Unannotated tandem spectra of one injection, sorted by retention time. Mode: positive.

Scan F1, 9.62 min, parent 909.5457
"258.811","8"
"259.153","6"
"291.190","6"
"297.080","5"
"299.064","6"
"313.267","7"
"355.075","8"
"356.074","5"
"371.104","22"
"372.104","7"
"373.104","6"
"429.096","8"
"434.104","6"
"446.123","9"
"501.197","8"
"503.102","5"
"507.353","6"
"561.540","8"
"563.497","6"
"577.517","9"
"603.532","7"
"612.475","6"
"631.254","40"
"640.067","8"
"668.361","5"
"677.627","6"
"820.903","6"
"836.787","6"
"855.729","10"
"887.578","6"
"905.548","5"
"905.659","9"
"905.789","6"
"906.700","5"
"907.802","6"
"909.556","100"

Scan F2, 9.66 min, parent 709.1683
"207.031","9"
"243.204","8"
"280.273","13"
"286.999","8"
"298.277","8"
"301.050","12"
"303.026","8"
"317.210","12"
"328.241","8"
"335.252","11"
"339.113","11"
"354.146","8"
"357.067","14"
"358.066","8"
"359.073","9"
"361.020","8"
"370.763","9"
"372.101","15"
"387.194","11"
"396.155","9"
"411.226","10"
"432.075","9"
"439.191","13"
"452.349","9"
"470.227","8"
"474.059","8"
"511.202","8"
"547.474","8"
"591.544","13"
"610.459","9"
"661.444","11"
"705.673","10"
"706.651","8"
"707.168","100"
"707.654","10"
"709.160","49"

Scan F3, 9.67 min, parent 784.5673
"184.074","100"
"186.126","12"
"199.112","7"
"233.177","10"
"234.174","7"
"244.162","11"
"246.867","6"
"267.159","6"
"301.101","7"
"313.212","7"
"322.313","7"
"353.909","6"
"357.211","7"
"369.239","5"
"400.228","6"
"431.290","9"
"459.303","9"
"503.144","6"
"515.451","7"
"525.424","5"
"532.211","5"
"563.359","6"
"566.509","6"
"569.455","6"
"599.505","12"
"601.539","6"
"614.459","11"
"617.494","6"
"647.371","6"
"670.383","10"
"670.586","6"
"679.482","8"
"731.235","6"
"747.603","7"
"748.533","5"
"782.625","9"

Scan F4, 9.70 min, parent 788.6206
"184.076","100"
"185.069","11"
"197.007","8"
"199.154","14"
"203.126","8"
"265.070","12"
"266.711","15"
"275.230","8"
"335.254","10"
"349.195","7"
"361.142","8"
"389.131","6"
"417.031","13"
"426.333","9"
"440.221","8"
"460.792","9"
"494.400","9"
"514.396","9"
"525.373","12"
"537.387","9"
"567.512","7"
"575.017","7"
"575.490","7"
"603.533","9"
"604.538","6"
"605.545","8"
"619.109","10"
"657.342","12"
"675.265","8"
"733.662","9"
"741.586","6"
"759.919","7"
"769.216","12"
"782.400","6"
"785.767","16"
"787.041","32"

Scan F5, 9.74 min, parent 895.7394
"183.138","11"
"233.153","14"
"249.147","12"
"261.216","11"
"273.220","14"
"305.974","29"
"313.277","14"
"342.027","13"
"342.206","19"
"346.291","16"
"355.075","27"
"356.066","23"
"359.025","14"
"361.024","22"
"362.029","11"
"373.165","12"
"416.296","11"
"447.120","15"
"455.240","13"
"577.516","13"
"578.522","11"
"579.520","13"
"595.479","12"
"597.479","13"
"599.513","14"
"601.532","12"
"602.525","32"
"615.252","14"
"615.502","17"
"724.001","12"
"725.293","15"
"857.770","11"
"858.434","14"
"892.601","17"
"893.728","15"
"895.738","100"

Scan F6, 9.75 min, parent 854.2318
"224.067","21"
"225.045","38"
"239.090","20"
"281.049","44"
"285.013","49"
"286.005","28"
"287.007","37"
"299.069","68"
"303.020","24"
"316.275","20"
"328.676","27"
"343.017","28"
"355.070","100"
"356.066","99"
"357.070","82"
"358.071","69"
"359.029","43"
"360.029","47"
"361.028","60"
"371.103","79"
"372.104","26"
"373.102","32"
"375.091","26"
"429.090","22"
"430.084","60"
"431.088","44"
"432.091","31"
"433.074","20"
"445.119","21"
"447.090","22"
"551.503","20"
"577.520","34"
"807.993","29"
"851.656","29"
"852.638","25"
"854.226","94"

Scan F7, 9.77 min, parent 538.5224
"171.075","10"
"215.104","8"
"223.097","17"
"246.062","9"
"252.121","14"
"269.013","17"
"280.260","9"
"281.048","9"
"281.292","10"
"282.278","66"
"283.274","10"
"284.048","6"
"284.089","13"
"285.007","8"
"298.085","9"
"299.055","25"
"299.300","14"
"300.290","7"
"329.160","11"
"339.347","12"
"355.067","10"
"357.211","11"
"363.175","12"
"436.482","8"
"443.399","6"
"478.500","100"
"479.502","21"
"482.337","8"
"489.483","11"
"505.285","11"
"519.380","11"
"520.510","21"
"538.517","8"

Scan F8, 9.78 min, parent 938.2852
"223.064","10"
"225.044","7"
"227.026","5"
"237.080","36"
"238.080","9"
"239.090","9"
"281.052","17"
"285.012","14"
"297.081","4"
"299.062","24"
"300.062","13"
"301.057","4"
"341.021","15"
"342.018","6"
"355.070","100"
"356.070","40"
"357.067","13"
"358.064","4"
"359.026","31"
"360.030","9"
"361.022","4"
"371.100","24"
"372.099","8"
"373.085","11"
"415.034","9"
"429.089","50"
"430.088","14"
"431.087","9"
"445.117","10"
"446.121","5"
"447.110","4"
"601.530","6"
"602.526","5"
"603.530","7"
"809.627","8"
"934.724","4"

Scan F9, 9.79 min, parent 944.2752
"209.011","15"
"221.086","15"
"223.061","19"
"225.048","21"
"226.046","23"
"237.083","37"
"238.080","74"
"239.078","38"
"240.068","14"
"285.008","22"
"286.008","32"
"299.061","50"
"300.056","21"
"301.056","19"
"313.097","15"
"343.019","21"
"355.073","78"
"356.072","55"
"357.068","100"
"358.065","46"
"359.028","42"
"360.025","26"
"361.024","49"
"362.026","20"
"371.103","36"
"372.101","16"
"373.105","26"
"375.090","26"
"430.088","58"
"431.091","41"
"433.082","17"
"445.115","14"
"446.124","14"
"809.632","22"
"810.624","19"
"941.784","19"

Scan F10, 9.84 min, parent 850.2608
"223.062","13"
"225.042","5"
"239.095","8"
"281.052","11"
"285.010","12"
"287.006","4"
"297.088","4"
"299.061","29"
"300.060","9"
"301.061","6"
"303.027","5"
"341.018","15"
"342.017","5"
"343.021","3"
"355.071","100"
"356.070","31"
"357.068","20"
"358.075","6"
"359.030","32"
"360.031","11"
"361.024","5"
"371.101","17"
"372.096","9"
"373.084","16"
"374.083","3"
"415.032","10"
"429.090","25"
"430.088","15"
"431.084","9"
"445.124","3"
"807.997","5"

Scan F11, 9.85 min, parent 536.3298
"180.095","20"
"184.071","10"
"251.104","13"
"253.045","55"
"268.233","11"
"270.985","14"
"271.154","6"
"281.053","13"
"282.279","51"
"283.280","16"
"296.331","10"
"300.071","12"
"309.104","47"
"309.976","10"
"327.102","12"
"338.355","19"
"345.979","16"
"359.037","18"
"363.181","16"
"365.167","100"
"365.351","15"
"371.220","9"
"381.434","17"
"383.117","10"
"383.227","8"
"416.036","9"
"422.233","15"
"467.387","9"
"478.504","43"
"479.305","8"
"479.496","13"
"497.285","10"
"497.670","6"
"499.291","14"
"504.486","9"
"534.536","8"

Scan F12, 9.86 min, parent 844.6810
"217.196","8"
"223.067","9"
"225.039","15"
"225.068","10"
"226.037","7"
"267.005","23"
"282.276","9"
"284.810","8"
"285.013","11"
"299.061","22"
"302.126","9"
"304.034","10"
"309.163","9"
"353.231","10"
"355.072","100"
"356.079","14"
"359.027","62"
"359.887","8"
"360.026","19"
"371.110","28"
"409.380","16"
"410.385","12"
"429.084","52"
"441.320","9"
"445.115","7"
"449.221","7"
"455.170","8"
"465.402","7"
"499.274","10"
"545.498","9"
"567.255","9"
"601.454","8"
"649.377","10"
"787.659","7"
"841.633","7"
"842.173","7"

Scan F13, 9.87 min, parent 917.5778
"551.265","100"
"552.269","56"
"553.274","12"
"554.271","4"
"601.522","4"
"602.517","4"
"603.540","4"
"607.254","7"
"617.513","5"
"638.270","8"
"639.280","64"
"640.284","23"
"641.289","7"
"830.566","14"
"831.574","7"
"832.562","3"
"885.553","5"
"886.559","5"
"917.577","41"

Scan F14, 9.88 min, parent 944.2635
"175.151","13"
"223.063","23"
"225.045","26"
"237.081","84"
"238.082","19"
"239.081","38"
"240.081","19"
"241.086","15"
"252.946","13"
"281.053","16"
"285.013","43"
"299.065","40"
"300.063","21"
"301.067","28"
"355.070","95"
"356.068","100"
"357.068","99"
"358.067","87"
"359.025","61"
"359.066","33"
"360.029","59"
"361.025","75"
"371.101","34"
"372.105","25"
"373.082","25"
"374.108","21"
"429.083","29"
"430.090","53"
"431.078","33"
"432.089","37"
"446.121","15"
"447.115","13"
"537.008","13"
"662.269","19"
"809.643","13"
"810.637","25"

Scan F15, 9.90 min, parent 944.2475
"223.063","24"
"225.043","29"
"237.084","65"
"238.082","34"
"239.101","13"
"267.002","17"
"268.992","13"
"285.009","17"
"287.011","14"
"300.063","32"
"301.065","13"
"355.066","100"
"356.069","41"
"357.068","65"
"358.067","27"
"359.029","54"
"361.029","40"
"371.100","37"
"372.108","17"
"373.093","28"
"374.082","14"
"375.083","19"
"376.077","13"
"415.049","19"
"419.226","13"
"420.997","15"
"429.081","12"
"429.106","19"
"430.092","28"
"431.089","25"
"432.092","33"
"447.117","13"
"601.511","13"
"664.271","12"
"940.561","14"
"944.243","42"

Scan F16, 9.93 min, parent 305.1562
"175.858","16"
"198.868","5"
"199.089","7"
"221.866","7"
"277.192","9"
"303.184","9"
"305.157","100"

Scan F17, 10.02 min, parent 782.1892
"184.080","8"
"203.128","6"
"223.062","13"
"224.070","9"
"225.043","10"
"267.005","8"
"267.994","9"
"268.993","10"
"283.040","9"
"285.010","25"
"286.010","8"
"287.005","17"
"299.062","35"
"300.062","20"
"301.057","20"
"341.018","13"
"343.013","9"
"344.008","10"
"355.070","44"
"356.071","36"
"357.066","59"
"358.066","21"
"359.026","8"
"359.060","8"
"361.026","36"
"362.027","7"
"371.103","10"
"372.101","10"
"373.096","10"
"374.095","6"
"375.077","12"
"415.044","6"
"417.033","12"
"429.103","11"
"431.087","18"
"782.187","100"

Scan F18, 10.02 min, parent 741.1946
"221.079","14"
"222.080","18"
"225.040","16"
"226.045","16"
"239.091","20"
"269.976","15"
"281.052","43"
"282.050","30"
"283.050","14"
"286.013","23"
"299.059","100"
"301.063","18"
"303.022","16"
"316.307","14"
"326.966","46"
"333.201","13"
"341.017","65"
"341.306","15"
"342.011","12"
"344.975","36"
"355.068","53"
"359.027","80"
"360.029","57"
"361.027","38"
"373.077","13"
"413.070","21"
"415.035","51"
"429.095","13"
"467.374","15"
"483.366","18"
"529.498","15"
"561.058","14"
"599.486","14"
"599.691","17"
"603.526","14"
"738.798","16"

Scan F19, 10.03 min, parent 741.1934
"221.078","14"
"225.042","29"
"239.094","37"
"267.276","11"
"278.207","7"
"281.052","22"
"283.026","8"
"283.056","11"
"285.010","22"
"293.286","7"
"299.065","100"
"299.282","15"
"300.059","11"
"301.125","9"
"307.262","8"
"316.777","10"
"326.962","25"
"337.108","8"
"341.020","15"
"344.985","16"
"355.063","12"
"355.085","8"
"359.028","40"
"361.018","20"
"407.335","8"
"415.040","22"
"416.041","11"
"417.040","9"
"418.029","7"
"430.090","9"
"447.352","7"
"551.496","14"
"603.534","17"
"615.472","10"
"697.544","9"
"720.704","9"

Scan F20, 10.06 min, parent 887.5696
"231.145","6"
"287.268","6"
"357.278","9"
"363.358","9"
"391.093","6"
"399.122","6"
"423.370","7"
"428.420","8"
"452.386","6"
"463.375","7"
"535.237","7"
"548.288","9"
"549.252","8"
"550.241","8"
"558.392","8"
"575.508","17"
"591.264","34"
"591.495","9"
"592.511","10"
"593.265","9"
"602.530","6"
"607.275","17"
"607.341","7"
"608.271","14"
"609.268","100"
"610.278","57"
"611.277","11"
"617.525","18"
"709.353","7"
"720.606","8"
"844.022","8"
"883.773","16"
"884.754","8"
"885.566","10"
"885.755","6"
"887.575","61"

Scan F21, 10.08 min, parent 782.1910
"186.077","9"
"203.121","8"
"213.027","9"
"217.202","9"
"223.058","9"
"225.049","17"
"267.007","10"
"272.093","9"
"281.243","8"
"285.011","19"
"285.040","9"
"286.005","12"
"288.008","9"
"299.061","22"
"300.072","25"
"301.060","20"
"303.055","9"
"343.017","16"
"355.074","46"
"356.073","22"
"357.068","36"
"358.067","28"
"359.024","34"
"359.072","11"
"360.036","29"
"361.024","18"
"363.036","8"
"369.190","9"
"429.102","9"
"431.087","10"
"435.074","12"
"505.093","9"
"510.349","9"
"597.508","9"
"637.434","8"
"782.190","100"

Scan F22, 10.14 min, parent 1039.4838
"240.970","4"
"271.186","7"
"283.038","4"
"299.062","6"
"501.358","5"
"533.270","6"
"585.234","6"
"592.262","10"
"593.268","10"
"594.038","5"
"594.951","5"
"605.228","5"
"617.446","7"
"670.958","6"
"728.918","4"
"743.978","8"
"752.564","5"
"774.863","9"
"781.344","5"
"831.034","8"
"867.618","3"
"870.589","4"
"871.448","4"
"871.569","100"
"872.574","62"
"872.753","4"
"873.587","14"
"875.602","6"
"993.596","4"
"1021.632","4"

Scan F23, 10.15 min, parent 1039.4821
"239.095","5"
"315.144","3"
"342.212","4"
"357.072","4"
"474.985","5"
"476.011","4"
"533.258","9"
"554.271","4"
"592.271","4"
"593.274","11"
"594.281","4"
"605.477","4"
"728.909","3"
"762.361","6"
"809.359","3"
"810.602","6"
"816.014","5"
"823.612","3"
"871.572","100"
"871.662","3"
"872.163","4"
"872.365","4"
"872.576","58"
"872.668","4"
"873.583","12"
"933.010","6"

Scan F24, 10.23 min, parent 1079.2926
"223.065","14"
"224.065","8"
"225.042","10"
"281.054","10"
"285.011","8"
"287.005","10"
"297.094","9"
"299.061","39"
"300.062","20"
"301.060","19"
"302.054","9"
"342.024","10"
"355.069","100"
"356.070","49"
"357.068","85"
"358.071","42"
"359.026","18"
"359.067","15"
"360.029","20"
"361.023","33"
"362.021","8"
"371.099","45"
"372.103","33"
"373.098","35"
"374.103","13"
"375.104","9"
"429.086","11"
"430.088","15"
"431.083","18"
"432.085","26"
"433.102","10"
"446.121","13"
"447.123","13"
"448.115","14"
"505.099","9"
"1077.256","32"

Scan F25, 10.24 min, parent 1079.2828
"221.087","11"
"223.066","9"
"227.040","9"
"240.096","8"
"286.012","9"
"287.009","13"
"288.012","9"
"299.060","38"
"300.065","21"
"301.063","12"
"343.017","12"
"355.068","94"
"356.071","56"
"357.068","100"
"358.074","19"
"359.027","29"
"359.070","33"
"360.028","30"
"361.029","16"
"362.026","10"
"371.102","47"
"372.103","37"
"373.097","45"
"374.098","23"
"416.036","8"
"417.036","10"
"429.085","28"
"430.091","21"
"431.083","50"
"432.087","31"
"433.084","22"
"446.114","9"
"447.111","13"
"449.120","9"
"504.112","10"
"1077.267","26"

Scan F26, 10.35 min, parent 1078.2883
"223.066","11"
"224.059","8"
"225.058","7"
"281.050","8"
"285.007","14"
"299.064","24"
"300.062","17"
"302.061","9"
"341.016","8"
"343.015","8"
"355.072","100"
"356.069","69"
"357.067","69"
"358.069","35"
"359.029","31"
"360.026","21"
"361.022","13"
"362.024","11"
"371.100","56"
"372.103","20"
"373.098","30"
"374.078","12"
"375.078","10"
"415.032","7"
"416.036","8"
"429.085","50"
"430.089","25"
"431.086","37"
"432.085","19"
"433.090","10"
"445.116","12"
"446.119","8"
"447.128","7"
"448.118","7"
"503.107","9"
"1078.275","14"

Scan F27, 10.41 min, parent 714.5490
"194.160","8"
"195.098","5"
"215.095","7"
"215.146","5"
"237.084","6"
"237.228","7"
"239.237","5"
"268.127","8"
"299.110","4"
"305.309","4"
"333.200","5"
"344.980","4"
"365.283","4"
"371.109","5"
"371.229","5"
"378.327","6"
"378.352","5"
"383.144","4"
"390.258","9"
"433.305","100"
"434.237","4"
"434.307","39"
"435.306","11"
"451.320","10"
"462.405","6"
"495.418","6"
"496.401","5"
"498.281","5"
"575.506","5"
"580.321","6"
"596.276","5"
"679.581","4"
"682.520","5"
"699.726","3"
"711.359","3"
"714.543","24"

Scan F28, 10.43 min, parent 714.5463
"181.104","6"
"215.179","4"
"238.081","4"
"254.192","3"
"342.008","5"
"357.061","4"
"378.315","11"
"383.355","4"
"433.306","100"
"434.316","32"
"435.232","4"
"435.331","6"
"437.021","3"
"474.329","7"
"475.300","3"
"634.436","3"
"654.710","3"
"695.449","4"
"695.543","8"
"695.707","3"
"697.556","5"
"712.493","4"
"714.542","18"

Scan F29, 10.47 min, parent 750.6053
"171.112","4"
"185.134","8"
"189.166","11"
"215.175","9"
"225.164","4"
"227.204","7"
"237.216","6"
"240.120","7"
"251.179","15"
"252.193","9"
"254.200","3"
"265.249","5"
"292.222","5"
"329.226","5"
"364.346","6"
"373.291","5"
"377.320","100"
"378.319","48"
"379.318","5"
"410.068","5"
"423.375","5"
"424.360","8"
"487.321","6"
"570.513","4"
"582.374","4"
"606.575","5"
"607.398","5"
"607.534","5"
"687.522","4"
"690.788","6"
"702.437","6"
"709.522","7"
"746.630","5"
"747.740","5"
"747.815","5"
"748.506","7"

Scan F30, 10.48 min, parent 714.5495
"377.321","5"
"378.316","4"
"379.329","5"
"433.306","100"
"434.309","32"
"435.309","5"
"695.517","3"
"696.537","5"
"714.554","21"

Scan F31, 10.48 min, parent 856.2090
"223.064","50"
"224.065","19"
"225.041","25"
"227.042","21"
"269.000","11"
"281.055","10"
"282.049","19"
"283.049","17"
"285.011","28"
"286.011","17"
"299.058","27"
"300.063","27"
"301.055","17"
"302.066","20"
"341.017","20"
"342.017","36"
"355.072","76"
"356.072","52"
"357.067","100"
"358.072","48"
"359.027","35"
"359.060","19"
"360.026","21"
"361.022","46"
"372.101","20"
"373.096","28"
"374.091","15"
"375.082","14"
"415.029","10"
"429.089","12"
"430.098","14"
"431.084","18"
"432.089","17"
"447.111","18"
"505.109","11"
"856.210","92"

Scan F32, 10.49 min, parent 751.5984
"183.114","6"
"195.110","7"
"197.130","16"
"240.181","3"
"253.033","6"
"253.192","10"
"259.198","6"
"284.248","4"
"305.072","8"
"321.259","6"
"336.269","6"
"377.317","100"
"378.029","6"
"378.323","47"
"441.351","6"
"453.353","7"
"483.301","6"
"548.208","5"
"609.664","3"
"610.882","3"
"611.464","4"
"668.176","7"
"692.655","5"
"723.408","10"
"729.624","5"
"740.489","4"
"747.597","5"
"748.447","6"
"748.478","5"
"748.657","4"
"749.457","5"
"749.604","4"
"749.703","3"
"751.602","9"

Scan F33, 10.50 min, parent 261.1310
"169.083","9"
"184.099","9"
"188.080","8"
"213.998","8"
"215.097","6"
"222.114","8"
"223.031","7"
"261.132","100"

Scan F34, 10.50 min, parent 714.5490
"379.328","8"
"433.309","100"
"434.312","30"
"695.533","7"
"714.549","26"

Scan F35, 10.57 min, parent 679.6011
"177.158","14"
"191.183","15"
"217.163","20"
"217.200","15"
"233.192","18"
"243.205","12"
"268.183","13"
"269.226","15"
"273.018","25"
"280.276","15"
"281.269","19"
"282.273","13"
"286.220","9"
"287.233","9"
"300.281","7"
"337.110","18"
"365.324","18"
"423.350","12"
"499.281","8"
"548.493","7"
"551.329","19"
"552.314","11"
"563.503","15"
"607.380","32"
"608.388","23"
"652.874","9"
"662.483","6"
"676.438","19"
"676.701","15"
"677.418","25"
"679.594","100"

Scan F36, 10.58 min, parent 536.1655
"203.136","8"
"224.061","7"
"235.059","5"
"239.084","6"
"251.179","6"
"261.256","6"
"265.029","6"
"281.049","16"
"282.051","14"
"282.276","44"
"283.024","13"
"283.281","6"
"285.026","7"
"295.034","6"
"299.063","100"
"299.332","7"
"299.372","6"
"300.064","12"
"301.060","26"
"326.964","17"
"342.019","10"
"344.974","11"
"345.021","7"
"345.971","11"
"359.031","13"
"364.988","7"
"365.162","6"
"403.211","6"
"415.037","17"
"416.055","10"
"478.495","22"
"481.206","6"
"489.473","6"
"520.498","8"
"534.451","8"
"534.540","6"

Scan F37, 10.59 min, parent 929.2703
"221.083","16"
"225.043","29"
"227.018","20"
"239.094","20"
"240.099","11"
"268.980","10"
"281.047","24"
"285.013","10"
"286.002","11"
"286.179","10"
"300.077","18"
"301.053","11"
"304.033","11"
"347.090","11"
"355.072","83"
"356.069","100"
"357.071","81"
"358.065","18"
"359.034","42"
"359.080","10"
"360.030","18"
"371.102","30"
"373.092","45"
"374.073","11"
"416.037","19"
"417.045","11"
"429.089","32"
"432.096","13"
"447.117","18"
"523.319","12"
"564.083","12"
"620.539","16"
"621.546","10"
"850.006","10"
"857.012","10"
"913.207","14"

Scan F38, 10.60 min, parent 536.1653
"221.085","7"
"224.064","4"
"225.047","10"
"239.095","8"
"240.095","3"
"267.009","4"
"269.977","3"
"281.049","32"
"282.048","9"
"282.280","16"
"283.025","3"
"283.057","4"
"283.280","6"
"284.028","4"
"299.060","100"
"300.060","19"
"301.053","6"
"302.077","5"
"326.962","9"
"344.974","32"
"345.161","3"
"345.973","5"
"346.978","6"
"355.069","5"
"359.024","11"
"360.032","4"
"415.040","19"
"416.043","6"
"478.498","8"

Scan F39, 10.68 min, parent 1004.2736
"224.065","9"
"225.045","12"
"226.039","7"
"226.066","7"
"241.094","8"
"282.049","8"
"285.008","11"
"286.007","8"
"297.087","9"
"299.064","36"
"300.062","10"
"301.060","28"
"341.016","12"
"342.022","10"
"343.016","9"
"355.069","100"
"356.069","56"
"357.066","68"
"358.067","24"
"359.027","43"
"360.028","24"
"361.026","27"
"362.025","9"
"371.100","44"
"372.097","28"
"373.100","35"
"374.088","8"
"375.070","7"
"415.038","9"
"429.090","28"
"430.091","27"
"431.087","27"
"432.082","17"
"445.118","8"
"446.123","13"
"504.111","7"

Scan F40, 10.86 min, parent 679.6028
"177.162","13"
"191.173","11"
"203.177","10"
"211.152","20"
"219.245","19"
"225.144","14"
"233.182","13"
"234.182","11"
"238.115","11"
"239.229","10"
"262.256","19"
"280.265","22"
"287.232","17"
"296.293","10"
"300.306","10"
"363.168","10"
"365.156","11"
"381.424","10"
"385.378","15"
"424.391","10"
"441.371","11"
"459.373","11"
"473.393","11"
"495.270","24"
"528.980","10"
"551.327","40"
"607.404","11"
"608.386","27"
"616.467","12"
"634.440","15"
"660.628","12"
"661.623","19"
"676.451","17"
"676.654","13"
"677.399","19"
"679.596","100"

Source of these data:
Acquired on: maXis
Method: C18 reversed phase, ESI, maXis Q-TOF
Run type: standard
Title: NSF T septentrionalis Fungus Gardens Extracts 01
